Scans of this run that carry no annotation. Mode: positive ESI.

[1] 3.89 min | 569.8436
mass=245.124;height=100,
mass=229.163;height=61,
mass=342.192;height=59,
mass=455.277;height=54,
mass=185.174;height=48,
mass=227.111;height=46,
mass=70.073;height=42,
mass=213.168;height=41,
mass=86.104;height=35,
mass=171.157;height=34

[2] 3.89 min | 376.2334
mass=174.136;height=100,
mass=263.148;height=48,
mass=106.073;height=34,
mass=231.160;height=27,
mass=217.142;height=25,
mass=118.074;height=24,
mass=175.140;height=16,
mass=259.156;height=8,
mass=91.063;height=7,
mass=218.144;height=6

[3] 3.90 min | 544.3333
mass=229.163;height=100,
mass=155.090;height=98,
mass=116.078;height=75,
mass=127.094;height=69,
mass=110.079;height=67,
mass=183.158;height=58,
mass=70.073;height=47,
mass=392.242;height=46,
mass=348.213;height=43,
mass=211.153;height=38

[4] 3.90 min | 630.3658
mass=229.164;height=100,
mass=183.158;height=26,
mass=187.116;height=20,
mass=70.074;height=17,
mass=211.153;height=16,
mass=230.167;height=16,
mass=217.141;height=14,
mass=244.139;height=13,
mass=231.133;height=12,
mass=245.132;height=12

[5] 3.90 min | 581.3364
mass=229.164;height=100,
mass=183.157;height=46,
mass=116.078;height=41,
mass=70.073;height=37,
mass=211.153;height=34,
mass=110.079;height=31,
mass=245.125;height=24,
mass=230.121;height=21,
mass=226.129;height=19,
mass=326.216;height=17

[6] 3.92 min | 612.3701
mass=199.153;height=100,
mass=171.157;height=77,
mass=344.192;height=73,
mass=583.338;height=65,
mass=227.111;height=51,
mass=342.191;height=43,
mass=455.278;height=41,
mass=199.116;height=40,
mass=245.132;height=32,
mass=584.339;height=27

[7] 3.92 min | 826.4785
mass=344.192;height=100,
mass=583.339;height=49,
mass=725.436;height=40,
mass=227.112;height=34,
mass=230.123;height=29,
mass=296.207;height=23,
mass=626.365;height=19,
mass=707.424;height=19,
mass=331.171;height=19,
mass=345.195;height=18

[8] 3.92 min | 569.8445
mass=229.163;height=100,
mass=245.126;height=84,
mass=342.192;height=57,
mass=70.074;height=55,
mass=217.142;height=48,
mass=185.173;height=42,
mass=227.112;height=38,
mass=199.116;height=36,
mass=171.158;height=35,
mass=455.279;height=34

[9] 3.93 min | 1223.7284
mass=926.519;height=100,
mass=1223.731;height=98,
mass=880.550;height=60,
mass=583.338;height=47,
mass=927.522;height=46,
mass=881.552;height=27,
mass=752.488;height=21,
mass=584.340;height=15,
mass=455.276;height=15,
mass=928.523;height=14

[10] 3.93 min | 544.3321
mass=229.164;height=100,
mass=70.074;height=67,
mass=155.090;height=65,
mass=116.078;height=58,
mass=183.158;height=48,
mass=120.088;height=47,
mass=127.094;height=44,
mass=110.079;height=42,
mass=348.212;height=28,
mass=461.303;height=23

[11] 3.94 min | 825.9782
mass=344.192;height=100,
mass=583.337;height=53,
mass=725.437;height=39,
mass=227.111;height=36,
mass=230.123;height=31,
mass=296.206;height=25,
mass=331.171;height=22,
mass=626.366;height=19,
mass=345.194;height=19,
mass=584.341;height=18

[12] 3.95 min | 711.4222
mass=344.192;height=100,
mass=227.112;height=47,
mass=583.338;height=38,
mass=397.256;height=36,
mass=199.116;height=33,
mass=496.326;height=32,
mass=298.186;height=26,
mass=345.195;height=21,
mass=229.126;height=19,
mass=455.277;height=18

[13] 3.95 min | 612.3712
mass=199.152;height=100,
mass=171.158;height=88,
mass=344.192;height=64,
mass=245.128;height=59,
mass=583.339;height=58,
mass=227.111;height=53,
mass=342.191;height=53,
mass=455.275;height=50,
mass=70.074;height=46,
mass=199.116;height=46

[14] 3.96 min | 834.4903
mass=344.193;height=100,
mass=583.338;height=46,
mass=725.435;height=36,
mass=227.111;height=35,
mass=230.122;height=34,
mass=245.124;height=25,
mass=244.137;height=25,
mass=296.207;height=21,
mass=331.171;height=20,
mass=345.194;height=20

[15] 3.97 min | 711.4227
mass=344.192;height=100,
mass=227.112;height=52,
mass=199.116;height=43,
mass=397.256;height=39,
mass=583.339;height=39,
mass=496.326;height=37,
mass=298.186;height=32,
mass=229.127;height=25,
mass=345.195;height=22,
mass=342.192;height=19

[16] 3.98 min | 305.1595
mass=158.068;height=100,
mass=132.052;height=90,
mass=130.073;height=53,
mass=219.085;height=48,
mass=157.085;height=41,
mass=175.095;height=24,
mass=146.068;height=16,
mass=173.079;height=16,
mass=174.061;height=14,
mass=156.053;height=13

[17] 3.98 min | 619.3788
mass=540.020;height=100,
mass=478.002;height=38,
mass=558.029;height=28,
mass=476.006;height=22,
mass=583.339;height=22,
mass=455.999;height=19,
mass=227.112;height=18,
mass=393.981;height=16,
mass=229.164;height=15,
mass=415.984;height=13

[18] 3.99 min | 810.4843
mass=360.203;height=100,
mass=263.148;height=38,
mass=361.205;height=22,
mass=229.163;height=14,
mass=186.133;height=10,
mass=638.364;height=9,
mass=200.148;height=8,
mass=211.154;height=7,
mass=244.139;height=7,
mass=284.134;height=6

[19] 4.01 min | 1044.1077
mass=245.122;height=100,
mass=827.449;height=44,
mass=583.338;height=35,
mass=828.452;height=18,
mass=246.126;height=11,
mass=584.341;height=11,
mass=1032.631;height=10,
mass=455.277;height=9,
mass=342.191;height=9,
mass=373.183;height=7

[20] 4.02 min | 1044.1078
mass=245.122;height=100,
mass=827.448;height=42,
mass=583.337;height=38,
mass=828.451;height=17,
mass=584.340;height=12,
mass=246.125;height=12,
mass=455.277;height=11,
mass=1032.634;height=11,
mass=342.191;height=9,
mass=638.365;height=8

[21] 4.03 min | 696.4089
mass=245.122;height=100,
mass=200.148;height=56,
mass=583.337;height=35,
mass=342.191;height=28,
mass=455.275;height=21,
mass=638.366;height=21,
mass=229.163;height=16,
mass=120.088;height=14,
mass=584.341;height=13,
mass=228.142;height=13

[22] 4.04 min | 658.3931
mass=245.123;height=100,
mass=583.338;height=32,
mass=344.194;height=25,
mass=455.279;height=23,
mass=342.192;height=22,
mass=229.164;height=20,
mass=70.073;height=17,
mass=120.088;height=17,
mass=183.157;height=16,
mass=296.207;height=15

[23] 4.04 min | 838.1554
mass=245.122;height=100,
mass=583.338;height=37,
mass=653.376;height=18,
mass=827.447;height=17,
mass=453.258;height=17,
mass=455.276;height=15,
mass=340.171;height=14,
mass=342.191;height=13,
mass=584.340;height=13,
mass=638.365;height=12

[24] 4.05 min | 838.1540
mass=245.122;height=100,
mass=583.338;height=35,
mass=653.377;height=18,
mass=827.446;height=16,
mass=340.172;height=16,
mass=453.257;height=16,
mass=342.191;height=14,
mass=455.277;height=14,
mass=584.340;height=13,
mass=246.125;height=12

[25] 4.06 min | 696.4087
mass=245.122;height=100,
mass=200.148;height=43,
mass=583.336;height=33,
mass=229.163;height=23,
mass=455.276;height=21,
mass=342.192;height=20,
mass=638.366;height=19,
mass=70.074;height=16,
mass=427.281;height=13,
mass=246.126;height=12

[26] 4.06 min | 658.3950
mass=245.123;height=100,
mass=583.338;height=31,
mass=229.163;height=28,
mass=455.277;height=23,
mass=342.191;height=22,
mass=344.193;height=20,
mass=120.089;height=19,
mass=197.136;height=18,
mass=211.153;height=16,
mass=70.073;height=16

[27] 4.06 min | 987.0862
mass=245.122;height=100,
mass=583.338;height=36,
mass=827.449;height=25,
mass=455.278;height=11,
mass=246.125;height=11,
mass=584.341;height=11,
mass=342.192;height=11,
mass=828.449;height=10,
mass=355.172;height=9,
mass=229.163;height=8

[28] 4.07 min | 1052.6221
mass=245.122;height=100,
mass=827.448;height=46,
mass=583.337;height=39,
mass=828.450;height=20,
mass=584.340;height=13,
mass=455.276;height=13,
mass=246.125;height=11,
mass=342.192;height=9,
mass=1032.631;height=8,
mass=355.171;height=8

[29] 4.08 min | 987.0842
mass=245.122;height=100,
mass=583.338;height=36,
mass=827.449;height=24,
mass=455.278;height=11,
mass=584.340;height=10,
mass=246.126;height=10,
mass=828.450;height=9,
mass=342.191;height=9,
mass=751.453;height=8,
mass=229.163;height=7

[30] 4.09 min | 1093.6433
mass=344.192;height=100,
mass=926.519;height=45,
mass=583.337;height=27,
mass=927.522;height=21,
mass=227.111;height=19,
mass=345.195;height=17,
mass=584.340;height=9,
mass=1032.632;height=9,
mass=472.253;height=8,
mass=455.277;height=8

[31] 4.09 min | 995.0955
mass=245.122;height=100,
mass=583.340;height=34,
mass=827.448;height=22,
mass=584.343;height=15,
mass=229.164;height=14,
mass=991.569;height=14,
mass=246.126;height=14,
mass=344.194;height=13,
mass=455.278;height=12,
mass=828.456;height=12

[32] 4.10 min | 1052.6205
mass=245.122;height=100,
mass=583.338;height=47,
mass=827.450;height=44,
mass=828.453;height=20,
mass=584.340;height=19,
mass=344.193;height=18,
mass=455.278;height=13,
mass=342.192;height=12,
mass=229.163;height=11,
mass=246.125;height=9

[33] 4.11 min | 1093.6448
mass=344.192;height=100,
mass=926.519;height=44,
mass=583.337;height=30,
mass=927.523;height=21,
mass=227.111;height=20,
mass=345.194;height=16,
mass=584.340;height=10,
mass=1032.633;height=9,
mass=472.252;height=9,
mass=455.277;height=8

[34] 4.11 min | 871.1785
mass=344.192;height=100,
mass=583.337;height=49,
mass=227.111;height=32,
mass=653.377;height=29,
mass=453.257;height=23,
mass=345.194;height=20,
mass=340.171;height=18,
mass=584.340;height=18,
mass=455.276;height=18,
mass=199.116;height=15

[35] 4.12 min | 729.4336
mass=344.192;height=100,
mass=200.147;height=97,
mass=583.338;height=83,
mass=227.111;height=55,
mass=638.365;height=43,
mass=455.277;height=41,
mass=342.191;height=41,
mass=228.142;height=36,
mass=199.115;height=34,
mass=584.343;height=29

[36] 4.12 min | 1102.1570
mass=344.192;height=100,
mass=926.519;height=46,
mass=583.338;height=27,
mass=927.521;height=22,
mass=227.111;height=17,
mass=345.195;height=16,
mass=1032.630;height=9,
mass=584.339;height=9,
mass=472.254;height=8,
mass=455.277;height=7

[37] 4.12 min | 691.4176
mass=583.336;height=100,
mass=344.191;height=92,
mass=455.277;height=63,
mass=227.111;height=63,
mass=342.191;height=60,
mass=229.163;height=53,
mass=70.073;height=51,
mass=199.116;height=47,
mass=245.136;height=45,
mass=584.341;height=42

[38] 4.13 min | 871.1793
mass=344.192;height=100,
mass=583.337;height=51,
mass=227.111;height=30,
mass=653.377;height=30,
mass=453.258;height=23,
mass=340.171;height=19,
mass=345.195;height=18,
mass=455.277;height=17,
mass=199.117;height=17,
mass=638.367;height=16

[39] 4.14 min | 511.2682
mass=227.127;height=100,
mass=255.122;height=91,
mass=283.117;height=19,
mass=228.129;height=18,
mass=256.126;height=16,
mass=130.073;height=11,
mass=229.162;height=9,
mass=70.073;height=5,
mass=284.122;height=5

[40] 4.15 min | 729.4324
mass=344.193;height=100,
mass=200.148;height=74,
mass=583.337;height=71,
mass=227.111;height=53,
mass=229.163;height=44,
mass=638.366;height=38,
mass=455.277;height=37,
mass=342.192;height=36,
mass=199.116;height=34,
mass=229.127;height=28

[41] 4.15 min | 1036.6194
mass=344.192;height=100,
mass=926.519;height=28,
mass=583.337;height=25,
mass=227.111;height=19,
mass=345.195;height=16,
mass=927.523;height=15,
mass=584.341;height=8,
mass=342.190;height=8,
mass=472.252;height=7,
mass=455.275;height=7

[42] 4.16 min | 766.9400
mass=409.220;height=100,
mass=344.192;height=86,
mass=508.289;height=84,
mass=583.337;height=71,
mass=381.224;height=52,
mass=169.142;height=41,
mass=310.149;height=34,
mass=227.111;height=31,
mass=455.278;height=28,
mass=584.342;height=27

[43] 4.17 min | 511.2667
mass=227.126;height=100,
mass=255.122;height=96,
mass=283.116;height=23,
mass=229.163;height=17,
mass=256.124;height=16,
mass=228.129;height=14,
mass=130.074;height=13,
mass=120.090;height=6,
mass=158.069;height=5,
mass=70.073;height=5

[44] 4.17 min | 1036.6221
mass=344.192;height=100,
mass=583.337;height=30,
mass=926.520;height=29,
mass=227.111;height=23,
mass=345.195;height=19,
mass=927.522;height=15,
mass=584.342;height=11,
mass=455.277;height=10,
mass=472.254;height=9,
mass=342.192;height=8

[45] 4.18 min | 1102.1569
mass=344.192;height=100,
mass=926.520;height=37,
mass=583.338;height=30,
mass=927.523;height=20,
mass=345.195;height=19,
mass=227.111;height=16,
mass=245.123;height=10,
mass=584.341;height=9,
mass=455.277;height=9,
mass=472.253;height=9

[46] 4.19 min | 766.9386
mass=409.219;height=100,
mass=344.192;height=95,
mass=583.338;height=80,
mass=508.289;height=79,
mass=381.223;height=61,
mass=169.141;height=46,
mass=310.150;height=41,
mass=227.111;height=38,
mass=455.277;height=31,
mass=584.340;height=28

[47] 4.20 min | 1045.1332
mass=344.192;height=100,
mass=245.122;height=41,
mass=583.336;height=39,
mass=926.516;height=31,
mass=227.111;height=18,
mass=827.447;height=18,
mass=927.522;height=17,
mass=345.195;height=13,
mass=455.276;height=13,
mass=584.340;height=12

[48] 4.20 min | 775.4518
mass=344.191;height=100,
mass=409.221;height=97,
mass=583.336;height=84,
mass=508.288;height=68,
mass=324.107;height=64,
mass=381.225;height=55,
mass=229.163;height=51,
mass=245.125;height=46,
mass=296.113;height=44,
mass=169.142;height=40

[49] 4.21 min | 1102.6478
mass=344.192;height=100,
mass=926.519;height=35,
mass=583.338;height=31,
mass=227.112;height=19,
mass=927.520;height=17,
mass=345.195;height=16,
mass=245.124;height=11,
mass=584.338;height=11,
mass=472.253;height=10,
mass=455.278;height=8

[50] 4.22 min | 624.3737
mass=622.042;height=100,
mass=540.018;height=10,
mass=229.163;height=4

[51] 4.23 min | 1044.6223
mass=344.191;height=100,
mass=245.122;height=70,
mass=583.337;height=47,
mass=926.515;height=36,
mass=827.445;height=34,
mass=227.111;height=25,
mass=345.193;height=21,
mass=927.524;height=18,
mass=229.161;height=18,
mass=584.337;height=15

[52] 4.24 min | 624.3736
mass=622.042;height=100,
mass=540.018;height=11,
mass=477.999;height=4

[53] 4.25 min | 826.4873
mass=344.191;height=100,
mass=239.185;height=62,
mass=588.315;height=49,
mass=483.307;height=29,
mass=826.488;height=24,
mass=227.111;height=24,
mass=336.237;height=21,
mass=211.188;height=21,
mass=345.195;height=18,
mass=229.163;height=15

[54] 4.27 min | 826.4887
mass=344.191;height=100,
mass=239.184;height=63,
mass=588.316;height=35,
mass=229.162;height=28,
mass=227.110;height=27,
mass=211.189;height=25,
mass=483.306;height=25,
mass=217.142;height=20,
mass=345.193;height=19,
mass=245.133;height=19

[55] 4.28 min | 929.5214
mass=344.191;height=100,
mass=229.163;height=69,
mass=326.217;height=62,
mass=583.338;height=36,
mass=227.111;height=34,
mass=245.121;height=33,
mass=345.195;height=21,
mass=229.127;height=18,
mass=244.135;height=15,
mass=927.513;height=14

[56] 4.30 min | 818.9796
mass=344.191;height=100,
mass=227.111;height=43,
mass=229.163;height=41,
mass=583.334;height=35,
mass=710.439;height=30,
mass=345.196;height=25,
mass=199.114;height=24,
mass=245.123;height=21,
mass=310.222;height=20,
mass=455.277;height=19

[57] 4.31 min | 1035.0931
mass=245.122;height=100,
mass=583.336;height=49,
mass=827.447;height=39,
mass=344.191;height=32,
mass=638.364;height=18,
mass=584.337;height=17,
mass=828.448;height=17,
mass=1032.625;height=14,
mass=229.164;height=13,
mass=926.516;height=13

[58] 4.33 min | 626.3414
mass=623.044;height=100,
mass=273.143;height=33,
mass=624.048;height=31,
mass=229.162;height=22,
mass=183.157;height=18,
mass=541.022;height=13,
mass=211.152;height=13,
mass=301.138;height=13,
mass=326.216;height=5,
mass=622.040;height=5

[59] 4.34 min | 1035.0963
mass=245.121;height=100,
mass=344.193;height=66,
mass=583.337;height=60,
mass=827.447;height=37,
mass=229.163;height=27,
mass=584.338;height=23,
mass=828.447;height=20,
mass=638.365;height=18,
mass=926.516;height=18,
mass=246.125;height=17

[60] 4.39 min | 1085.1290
mass=344.191;height=100,
mass=583.335;height=36,
mass=926.515;height=34,
mass=638.365;height=21,
mass=927.518;height=18,
mass=345.194;height=18,
mass=1032.628;height=16,
mass=1083.570;height=15,
mass=227.111;height=14,
mass=584.338;height=11

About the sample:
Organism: Staphylococcus aureus
Instrument: maXis
Preparation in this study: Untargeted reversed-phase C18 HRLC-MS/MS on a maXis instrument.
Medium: RPMI
Method: RP-C18 untargeted LC-MS/MS, maXis
Study: UCSD U01 iARM Set01 COM01 RPMI Metabolomics Untargeted RP-C18
